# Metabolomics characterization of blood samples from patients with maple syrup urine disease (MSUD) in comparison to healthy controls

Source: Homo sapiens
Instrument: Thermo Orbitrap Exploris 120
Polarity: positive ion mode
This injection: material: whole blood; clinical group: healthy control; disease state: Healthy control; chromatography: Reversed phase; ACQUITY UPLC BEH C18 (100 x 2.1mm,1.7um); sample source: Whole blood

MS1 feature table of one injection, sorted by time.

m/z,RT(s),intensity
933.002,97,1.1e6
660.288,97,1.1e6
705.140,97,9.9e5
344.228,97,9.3e5
612.695,97,9.2e5
79.415,97,9.2e5
86.614,97,9.1e5
845.866,97,9.0e5
772.536,97,8.7e5
86.624,97,8.5e5
79.396,97,8.4e5
612.838,97,8.4e5
347.124,97,8.2e5
79.424,97,8.0e5
845.966,97,7.3e5
86.634,97,7.2e5
856.970,97,7.0e5
709.972,97,6.8e5
774.422,97,6.3e5
651.053,97,6.0e5
778.245,97,6.0e5
772.370,97,6.0e5
79.433,97,5.9e5
574.562,97,5.9e5
574.311,97,5.9e5
709.888,97,5.8e5
748.416,97,5.7e5
73.306,97,5.3e5
86.644,97,5.2e5
855.869,97,4.9e5
79.387,97,4.8e5
950.744,97,4.8e5
728.148,97,4.5e5
358.207,97,4.4e5
574.060,97,4.3e5
421.151,97,4.1e5
73.297,97,4.1e5
783.157,97,4.1e5
158.118,97,4.0e5
655.360,97,3.9e5
